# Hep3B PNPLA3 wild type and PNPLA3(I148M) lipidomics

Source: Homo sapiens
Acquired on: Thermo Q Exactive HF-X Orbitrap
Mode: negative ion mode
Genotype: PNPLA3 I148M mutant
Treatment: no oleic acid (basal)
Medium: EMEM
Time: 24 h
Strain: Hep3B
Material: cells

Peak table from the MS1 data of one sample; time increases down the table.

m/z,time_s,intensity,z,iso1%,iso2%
1323.3263,885,6.0e4,1,76,61
1321.3275,885,4.1e4,-,-,-
1075.8843,885,3.8e4,-,-,-
624.5575,886,1.6e5,1,40,-
1032.7219,886,1.1e5,1,68,26
1309.8366,886,9.1e4,1,91,46
1389.3131,886,3.6e4,-,-,-
943.6271,886,3.6e4,1,77,-
1492.8197,886,3.5e4,-,-,-
1168.7565,887,1.4e5,1,68,-
692.5452,887,1.4e5,1,49,15
965.6199,887,6.4e4,-,-,-
1390.3152,887,5.4e4,1,90,-
1249.8151,887,3.5e4,-,-,-
715.6128,888,5.9e4,1,59,-
1322.3287,888,4.9e4,-,-,-
658.4777,888,3.6e4,-,-,-
950.6099,889,4.1e4,-,-,-
1172.5444,889,3.4e4,-,-,-
612.5575,890,8.5e4,-,-,-
680.5455,890,7.1e4,1,34,-
613.5609,890,5.8e4,-,-,-
387.1027,890,3.6e4,-,-,-
713.5376,890,3.6e4,-,-,-
884.6373,891,2.5e5,1,47,-
212.9645,892,4.7e4,-,-,-
275.0763,892,4.6e4,-,-,-
778.5732,894,1.2e5,-,-,-
685.5060,894,3.6e4,-,-,-
829.5975,895,6.2e4,-,-,-
1219.8042,895,5.4e4,1,85,-
834.5287,895,3.6e4,-,-,-
222.8779,896,1.1e5,-,-,-
1169.7546,896,8.8e4,1,68,24
219.8783,896,8.3e4,-,-,-
230.9313,896,4.4e4,-,-,-
595.3256,896,3.6e4,-,-,-
866.5907,897,2.9e5,1,50,28
1132.7710,897,1.8e5,1,75,29
1095.8535,897,1.7e5,1,73,-
676.5889,897,1.5e5,1,49,-
1314.7519,897,1.1e5,1,74,-
216.8792,897,7.4e4,-,-,-
220.8772,897,7.3e4,-,-,-
1308.7354,897,5.2e4,-,-,-
224.8799,897,5.1e4,-,-,-
1382.7400,897,4.6e4,1,68,-
1214.7987,897,4.3e4,1,74,-
1236.7389,897,3.4e4,-,-,-
1262.7377,897,3.4e4,1,95,-
300.0965,898,1.1e5,-,-,-
875.6865,898,9.8e4,1,73,-
207.0883,898,6.0e4,-,-,-
741.5696,898,3.5e4,-,-,-
820.6099,899,1.6e5,1,50,-
752.5599,899,6.1e4,1,67,-
861.5912,899,3.6e4,-,-,-
805.6433,900,2.1e5,1,45,-
782.5714,900,6.2e4,1,45,-
666.5099,900,5.9e4,-,-,-
1006.7056,900,5.1e4,1,67,-
218.8775,900,5.0e4,-,-,-
866.6300,900,4.7e4,-,-,-
840.6581,900,1.3e5,1,42,-
892.6071,900,1.1e5,1,49,-
907.5491,900,4.2e4,-,-,-
314.1122,900,3.9e4,-,-,-
872.6831,901,1.2e5,1,48,-
1482.9047,902,1.7e5,1,79,38
906.5460,903,6.3e4,-,-,-
779.5644,903,4.2e4,-,-,-
911.6489,904,1.4e5,1,57,19
1161.7345,904,1.1e5,1,64,-
1449.8439,905,9.8e4,1,68,54
870.5641,905,7.7e4,1,43,-
783.6380,905,7.6e4,1,32,-
725.5009,905,5.5e4,-,-,-
979.6353,905,4.3e4,-,-,-
1262.7597,906,3.9e4,1,70,-
1194.7739,907,2.4e5,1,72,40
657.5125,907,1.2e5,1,34,-
1279.8250,907,9.7e4,1,68,38
650.5732,907,5.6e4,1,59,-
214.5017,907,5.3e4,-,-,-
244.9005,907,4.9e4,-,-,-
786.5949,907,3.9e4,-,-,-
474.2861,907,3.6e4,-,-,-
248.9726,908,2.0e5,-,-,-
514.8930,908,6.8e4,-,-,-
852.5747,908,4.3e4,-,-,-
1193.7891,908,4.2e4,-,-,-
1271.7650,908,3.4e4,1,113,-
613.5051,909,2.0e5,1,35,-
446.9057,909,8.8e4,-,-,-
656.5139,909,5.8e4,-,-,-
248.8872,909,5.7e4,-,-,-
440.4192,909,5.1e4,-,-,-
269.2122,909,4.8e4,-,-,-
1106.7559,910,2.3e5,1,64,25
232.9863,910,1.9e5,-,-,-
452.9226,910,9.0e4,-,-,-
236.1052,910,8.8e4,-,-,-
397.3685,910,8.4e4,1,29,-
221.1544,910,7.4e4,-,-,-
277.1445,910,6.7e4,-,-,-
239.0922,910,6.1e4,-,-,-
485.4198,910,5.1e4,-,-,-
299.2591,910,5.0e4,-,-,-
1204.7903,910,4.8e4,1,73,-
1169.7524,910,4.5e4,1,71,-
513.4511,910,4.5e4,1,51,-
204.9701,910,3.9e4,-,-,-
255.2328,910,3.7e4,-,-,-
426.4034,910,3.7e4,-,-,-
682.5305,910,3.6e4,-,-,-
527.3378,910,3.5e4,-,-,-
311.2229,910,3.5e4,-,-,-
228.9054,911,3.1e5,-,-,-
453.4313,911,2.3e5,-,-,-
784.5868,911,2.3e5,1,53,-
481.3322,911,1.8e5,1,36,-
527.4669,911,1.6e5,1,45,-
1288.7363,911,1.6e5,1,69,33
665.5367,911,1.6e5,1,54,-
499.4354,911,1.3e5,-,-,-
378.9183,911,1.3e5,-,-,-
1142.7340,911,1.0e5,1,81,59
555.4986,911,9.4e4,1,47,-
368.9614,911,7.7e4,-,-,-
395.3892,911,7.6e4,-,-,-
511.4732,911,6.8e4,-,-,-
1356.7224,911,6.6e4,1,62,-
288.9364,911,6.3e4,-,-,-
362.9413,911,5.4e4,-,-,-
274.9767,911,5.1e4,-,-,-
1236.7208,911,4.8e4,1,79,-
748.6171,911,4.7e4,-,-,-
732.5538,911,4.7e4,-,-,-
297.2434,911,4.7e4,-,-,-
300.9750,911,4.5e4,-,-,-
409.3111,911,4.1e4,-,-,-
210.8836,911,4.1e4,-,-,-
493.4628,911,4.1e4,-,-,-
538.5286,911,3.9e4,-,-,-
229.1442,911,3.8e4,-,-,-
285.2072,911,3.5e4,-,-,-
283.2642,911,3.5e4,-,-,-
683.5280,911,1.3e5,1,40,-
473.2825,911,1.0e5,-,-,-
294.9510,911,8.1e4,-,-,-
582.8806,911,4.8e4,-,-,-
271.2279,911,4.6e4,-,-,-
588.8976,911,4.0e4,-,-,-
520.9101,913,1.0e5,-,-,-
754.5764,913,7.4e4,1,70,-
751.5157,913,4.1e4,1,53,-
1184.7882,913,3.7e4,-,-,-
846.6689,913,1.3e5,1,44,-
814.6425,914,9.0e4,1,49,-
1395.8728,914,7.7e4,1,78,43
906.6338,914,5.4e4,-,-,-
709.5442,914,4.3e4,1,66,-
932.5630,914,3.5e4,-,-,-
689.5369,915,4.1e4,-,-,-
1016.7255,916,1.1e5,1,66,-
864.5745,916,9.2e4,1,50,-
702.5456,916,7.2e4,1,49,-
934.6557,916,3.7e4,-,-,-
1208.7892,917,8.3e4,1,62,31
857.6120,917,6.0e4,-,-,-
801.5319,917,4.9e4,-,-,-
596.5624,918,1.5e5,1,37,-
826.5601,918,8.0e4,1,63,-
1357.8568,918,5.2e4,1,69,-
1187.7506,919,1.5e5,1,81,28
890.5893,919,1.2e5,1,58,-
664.5505,919,6.5e4,1,43,-
700.6107,919,5.6e4,1,55,-
958.5769,919,4.8e4,1,51,-
1068.6874,919,3.6e4,-,-,-
1032.7209,920,1.4e5,1,61,27
938.6557,920,9.9e4,1,48,-
824.6627,920,9.2e4,1,54,-
869.6780,920,8.1e4,-,-,-
768.5973,920,7.0e4,1,44,-
935.6577,920,3.8e4,1,76,-
872.6384,921,1.5e5,1,52,-
894.6222,921,3.7e4,-,-,-
875.6868,922,4.5e4,1,53,-
694.5605,922,4.3e4,-,-,-
348.9541,922,4.3e4,-,-,-
820.5877,923,2.8e5,1,53,-
1466.9093,924,2.0e5,1,88,40
914.6097,924,3.9e4,1,47,-
742.6321,925,7.5e4,-,-,-
762.6011,925,2.4e5,1,54,-
886.6392,925,4.7e4,-,-,-
229.9055,926,4.2e4,-,-,-
846.5635,927,2.1e5,1,47,16
908.5332,927,3.9e4,-,-,-
